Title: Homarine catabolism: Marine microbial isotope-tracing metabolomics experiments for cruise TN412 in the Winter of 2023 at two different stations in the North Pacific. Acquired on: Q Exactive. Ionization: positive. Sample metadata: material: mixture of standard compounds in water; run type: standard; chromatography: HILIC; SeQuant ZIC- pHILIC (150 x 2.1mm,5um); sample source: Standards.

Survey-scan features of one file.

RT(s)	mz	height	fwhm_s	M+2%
785	121.958	2.8e4	80	-
785	199.181	2.8e4	50	-
785	496.918	2.7e4	24	-
786	140.082	1.5e5	4	-
786	123.067	1.4e5	5	-
786	137.082	1.4e5	4	-
786	101.071	1.2e5	4	-
786	126.066	1.1e5	6	-
786	114.067	1.0e5	6	-
786	132.077	1.0e5	7	-
786	160.097	8.2e4	5	-
786	117.066	8.1e4	5	-
786	186.944	7.9e4	7	-
786	138.066	7.3e4	6	-
786	142.061	6.8e4	4	-
786	166.098	5.3e4	6	-
786	139.050	4.9e4	6	-
786	108.056	4.6e4	7	-
786	116.082	4.4e4	5	-
786	130.050	3.3e4	10	-
786	101.035	3.2e4	10	-
786	162.929	3.2e4	13	-
786	178.963	3.0e4	17	-
786	173.081	2.7e4	10	-
786	141.114	2.7e4	13	-
788	336.115	3.1e4	8	-
789	60.058	4.5e4	14	-
790	91.030	3.4e4	19	-
791	85.077	7.7e4	10	-
791	262.002	5.4e4	19	-
791	354.099	3.0e4	19	-
791	295.978	2.7e4	11	-
792	409.007	3.2e4	6	-
793	83.038	6.6e4	8	-
793	103.051	6.3e4	14	-
793	223.023	3.3e4	17	-
793	304.027	1.1e5	10	-
793	307.026	8.6e4	16	-
793	284.010	3.1e4	12	-
793	225.060	2.8e4	11	-
794	322.026	1.4e5	10	25
794	114.559	3.0e4	22	-
795	399.026	2.3e5	8	30
795	281.012	2.1e5	10	15
795	222.022	1.8e5	16	-
795	239.034	1.8e5	10	-
795	94.546	1.5e5	52	-
795	415.003	1.4e5	8	-
795	554.998	7.0e4	8	-
795	316.034	5.6e4	7	-
795	152.002	4.3e4	9	-
795	482.996	4.3e4	9	-
795	694.996	3.9e4	6	-
795	328.000	3.8e4	9	-
795	105.045	3.2e4	18	-
795	111.081	2.9e4	6	-
795	255.998	2.9e4	14	-
796	275.007	1.8e5	8	-
796	234.077	1.7e5	9	-
796	241.067	1.3e5	10	19
796	277.041	1.3e5	8	-
796	377.057	1.1e5	7	-
796	322.038	1.1e5	10	-
796	154.035	8.6e4	11	-
796	179.067	7.6e4	8	-
796	272.970	7.4e4	12	-
796	338.004	7.3e4	12	-
796	539.021	6.4e4	6	50
796	246.073	5.5e4	8	-
796	162.998	5.2e4	11	-
796	296.989	5.1e4	9	-
796	421.008	5.1e4	8	-
796	561.003	5.0e4	9	-
796	363.052	4.8e4	8	-
796	299.022	4.5e4	9	-
796	193.029	4.3e4	10	-
796	87.045	4.1e4	10	-
796	174.992	3.7e4	10	-
796	361.010	3.5e4	10	-
796	393.034	3.3e4	6	-
796	679.018	3.0e4	4	-
796	257.267	3.0e4	34	-
797	184.027	1.5e5	10	-
797	216.018	7.7e4	11	-
797	384.026	7.4e4	10	-
797	136.025	5.8e4	10	-
797	340.037	4.8e4	9	-
797	421.021	3.3e4	6	-
797	334.090	2.8e4	59	-
797	262.050	2.8e4	8	-
797	218.051	2.8e4	10	-
798	95.044	1.9e5	157	-
798	95.050	1.2e5	6	-
798	202.038	6.5e4	11	-
798	83.039	3.6e4	26	-
799	265.034	7.7e4	16	-
799	77.039	6.2e4	17	-
799	308.028	3.2e4	14	-
799	353.936	3.0e4	34	-
800	279.014	1.1e5	15	-
800	75.100	5.4e4	47	-
801	321.027	3.8e4	6	-
801	224.020	3.4e4	16	-
801	213.094	3.1e4	58	-
802	60.058	5.5e4	8	-
803	409.007	2.8e4	5	-
805	95.050	1.0e5	4	-
806	104.908	2.8e4	39	-
807	182.078	2.9e4	77	-
807	216.096	5.6e4	19	-
807	105.045	2.9e4	8	-
808	113.109	6.8e4	6	-
809	251.052	7.2e4	8	-
809	232.007	4.1e4	9	-
810	291.031	4.0e4	9	-
810	210.025	3.7e4	12	-
811	112.051	3.1e4	17	-
811	199.181	2.8e4	108	-
813	94.547	1.0e5	48	-
813	113.110	7.3e4	25	-
813	308.990	3.2e4	10	-
813	120.033	3.0e4	54	-
813	257.267	2.9e4	5	-
814	236.074	4.1e4	39	-
815	102.067	2.2e5	4	-
815	97.076	2.0e5	3	-
815	140.082	1.9e5	4	-
815	84.056	1.6e5	5	-
815	117.066	1.4e5	4	-
815	85.077	1.3e5	4	-
815	132.077	1.3e5	3	-
815	137.082	1.3e5	4	-
815	62.982	1.3e5	5	-
815	128.954	1.3e5	6	-
815	74.061	1.1e5	426	-
815	126.066	1.1e5	4	-
815	123.067	1.1e5	4	-
815	87.092	1.1e5	4	-
815	120.973	1.1e5	12	-
815	114.067	1.0e5	5	-
815	100.040	1.0e5	4	-
815	122.071	9.3e4	5	-
815	96.958	9.0e4	45	-
815	89.071	8.9e4	4	-
815	141.113	8.3e4	5	-
815	138.066	7.4e4	5	-
815	142.061	6.8e4	5	-
815	87.056	6.6e4	5	-
815	151.098	6.6e4	5	-
815	128.082	6.5e4	6	-
815	160.097	6.4e4	4	-
815	103.087	6.0e4	4	-
815	100.051	5.9e4	4	-
815	69.045	5.7e4	6	-
815	111.092	5.7e4	7	-
815	152.082	5.7e4	8	-
815	149.082	5.1e4	12	-
815	165.114	4.7e4	8	-
815	137.984	4.4e4	44	-
815	130.086	4.0e4	14	-
815	80.980	4.0e4	70	-
815	163.033	4.0e4	8	-
815	157.097	3.8e4	6	-
815	101.035	3.7e4	12	-
815	108.056	3.7e4	12	-
815	336.326	3.5e4	30	-
815	162.929	3.4e4	18	-
815	89.035	3.3e4	19	-
815	195.088	3.2e4	11	-
816	136.087	6.0e4	8	-
816	186.944	5.8e4	6	-
816	112.051	5.2e4	7	-
816	176.093	3.9e4	18	-
816	220.920	3.7e4	46	-
816	244.935	3.2e4	18	-
820	199.006	6.0e4	35	-
820	143.011	4.8e4	64	-
820	239.985	7.9e4	98	-
820	353.936	3.2e4	44	-
820	96.045	2.8e4	20	-
821	87.045	2.5e5	10	-
821	310.150	2.4e5	8	-
821	206.102	2.2e5	9	-
821	237.987	1.9e5	108	-
821	189.076	1.3e5	8	-
821	293.123	1.0e5	8	-
821	77.039	5.4e4	5	-
821	171.065	4.4e4	5	-
821	338.181	3.9e4	11	-
821	501.914	3.1e4	31	-
821	114.559	2.9e4	5	-
822	102.022	2.0e5	138	-
822	95.050	1.2e5	20	-
822	315.105	4.7e4	9	-
822	267.976	3.1e4	32	-
822	254.999	2.7e4	45	-
823	101.028	3.1e4	7	-
823	247.961	2.8e4	29	-
824	275.091	2.8e4	60	-
825	60.058	4.3e4	8	-
825	130.159	2.8e4	52	-
826	112.087	2.0e5	6	-
826	97.077	1.8e5	4	-
826	101.071	1.4e5	4	-
826	128.954	1.1e5	6	-
826	140.082	1.1e5	4	-
826	122.071	1.1e5	4	-
826	123.067	9.3e4	4	-
826	137.082	8.9e4	6	-
826	117.066	8.4e4	6	-
826	114.066	8.0e4	5	-
826	151.098	7.6e4	6	-
826	62.982	7.0e4	4	-
826	186.944	6.7e4	9	-
826	109.076	3.9e4	22	-
826	96.056	3.3e4	15	-
826	71.061	2.8e4	9	-
826	234.134	2.7e4	7	-
829	95.050	1.1e5	6	-
829	195.975	7.3e4	106	-
829	179.997	5.8e4	34	-
829	70.066	4.8e4	88	-
829	498.950	3.6e4	15	-
830	221.023	5.1e4	36	-
831	185.026	2.8e4	63	-
832	142.002	8.9e4	111	-
832	98.978	3.6e4	18	-
833	329.084	9.6e4	10	-
833	60.058	5.0e4	12	-
833	370.098	4.3e4	6	-
833	91.030	4.2e4	42	-
833	368.155	8.3e4	8	-
833	187.060	2.7e4	13	-
834	352.160	1.4e5	11	-
834	365.156	5.6e4	10	-
834	101.028	2.7e4	9	-
835	109.029	1.3e5	11	-
835	324.033	5.3e4	10	-
835	243.027	5.3e4	13	-
836	90.526	7.3e4	69	-
837	290.123	3.1e4	9	-
837	220.007	2.7e4	6	-
838	120.066	3.0e4	13	-
840	312.041	2.1e5	28	-
840	198.025	4.0e4	11	-
840	101.028	3.0e4	13	-
843	116.989	4.6e4	40	-
843	215.164	2.9e4	31	-
844	95.050	1.3e5	22	-
844	223.987	5.7e4	103	-
844	218.003	3.5e4	32	-
847	94.546	1.4e5	17	-
847	105.045	3.2e4	66	-
850	319.114	3.4e4	33	-
850	111.117	3.1e4	8	-
851	105.111	2.0e5	5	-
852	354.126	5.2e4	12	-
852	101.028	3.3e4	11	-
852	112.051	2.8e4	6	-
853	95.044	1.9e5	25	-
853	496.918	4.2e4	81	-
854	245.096	3.3e4	84	-
855	60.058	4.5e4	30	-
855	165.064	3.7e4	115	-
856	112.087	2.6e5	4	-
856	110.072	2.1e5	4	-
856	97.077	1.9e5	4	-
856	140.082	1.5e5	4	-
856	122.072	1.4e5	4	-
856	123.067	1.2e5	6	-
856	137.082	1.1e5	4	-
856	126.066	7.8e4	5	-
856	139.050	7.0e4	6	-
856	166.098	5.0e4	6	-
856	234.077	4.1e4	13	-
856	108.056	3.8e4	6	-
856	128.082	3.3e4	9	-
856	162.929	3.0e4	20	-
856	96.056	2.8e4	15	-
856	153.077	2.7e4	6	-
857	86.061	9.8e4	7	-
857	77.039	5.7e4	34	-
857	215.089	4.6e4	5	-
857	425.045	1.2e5	25	-
857	229.950	2.9e4	14	-
859	73.532	6.3e4	27	-
859	197.995	3.8e4	69	-
860	101.028	2.8e4	11	-
862	163.075	3.2e4	76	-
862	104.384	2.8e4	22	-
863	94.546	1.4e5	19	-
863	95.050	1.3e5	14	-
863	488.041	6.3e4	22	-
863	400.245	3.2e4	9	-
863	267.977	3.1e4	23	-
863	224.037	2.8e4	20	-
864	214.971	5.0e4	36	-
864	242.020	4.1e4	32	-
864	191.957	3.4e4	37	-
864	523.896	3.1e4	7	-
864	104.163	3.0e4	13	-
865	60.082	8.2e4	20	-
865	105.114	6.1e4	9	-
865	396.970	4.9e4	21	-
865	213.972	3.6e4	83	-
866	234.185	3.8e4	27	-
866	352.980	3.5e4	99	-
867	105.104	1.5e5	19	-
867	212.938	6.2e4	45	-
867	328.978	4.3e4	14	-
867	148.097	3.5e4	33	-
867	217.006	3.5e4	27	-
867	95.019	3.1e4	62	-
868	112.087	2.0e5	6	-
868	97.077	1.4e5	6	-
868	140.082	1.0e5	5	-
868	101.071	1.0e5	4	-
868	113.071	7.6e4	266	-
868	89.072	5.3e4	31	-
868	87.092	5.2e4	4	-
868	85.077	4.3e4	24	-
868	236.953	4.2e4	43	-
868	166.098	3.3e4	7	-
868	62.983	3.3e4	9	-
868	143.055	3.3e4	57	-
868	165.113	3.3e4	9	-
868	176.093	3.2e4	7	-
868	103.832	3.1e4	23	-
868	69.045	3.0e4	11	-
868	222.953	2.7e4	7	-
869	163.033	2.7e4	33	-
870	137.082	1.0e5	7	-
870	123.067	7.8e4	14	-
870	336.326	4.9e4	7	-
870	178.963	3.9e4	26	-
870	134.071	3.1e4	9	-
870	77.039	4.7e4	23	-
870	101.028	4.5e4	7	-
870	110.097	2.8e4	13	-
872	253.965	5.2e4	86	-
872	113.110	7.7e4	87	-
872	501.914	5.1e4	12	-
872	196.961	4.1e4	22	-
872	170.027	2.9e4	70	-
873	105.114	5.5e4	10	-
873	215.089	5.4e4	7	-
873	142.086	2.8e4	42	-
874	60.058	5.0e4	11	-
874	106.114	3.9e4	21	-
874	144.052	3.2e4	7	-
875	160.097	8.0e4	12	-
875	186.944	6.5e4	5	-
875	108.056	3.4e4	15	-
875	219.990	3.1e4	19	-
875	267.977	2.8e4	36	-
875	353.936	2.7e4	7	-
876	73.533	5.7e4	26	-
876	220.920	4.5e4	5	-
876	308.991	3.3e4	39	-
876	101.035	2.7e4	39	-
877	112.087	1.7e5	5	-
877	140.082	1.3e5	5	-
877	97.077	1.3e5	5	-
877	111.040	1.0e5	65	-
877	117.066	7.2e4	6	-
877	87.092	6.0e4	7	-
877	138.066	5.4e4	9	-
877	111.092	5.2e4	18	-
877	141.114	4.7e4	8	-
877	103.087	4.1e4	7	-
877	122.547	3.1e4	10	-
878	416.979	3.1e4	29	-
880	130.933	9.1e4	94	-
880	95.019	3.4e4	50	-
880	60.058	3.2e4	6	-
881	239.964	3.5e4	38	-
881	437.997	3.3e4	32	-
882	498.951	3.4e4	27	-
882	218.003	3.2e4	27	-
882	91.030	3.1e4	59	-
882	290.269	2.9e4	31	-
883	83.536	7.9e4	27	-
883	234.186	3.1e4	26	-
884	75.056	2.5e5	58	-
884	102.034	1.3e5	74	-
884	247.961	3.0e4	39	-
884	60.058	4.6e4	8	-
885	95.050	1.4e5	10	-
886	102.022	2.2e5	42	-
886	222.953	3.0e4	27	-
886	114.559	2.7e4	7	-
886	500.949	2.7e4	10	-
887	77.039	5.3e4	8	-
887	175.990	2.8e4	6	-
887	99.971	2.7e4	20	-
888	138.027	3.0e4	47	-
889	101.028	3.3e4	21	-
889	353.937	2.8e4	8	-
891	77.039	4.5e4	7	-
891	112.051	3.2e4	7	-
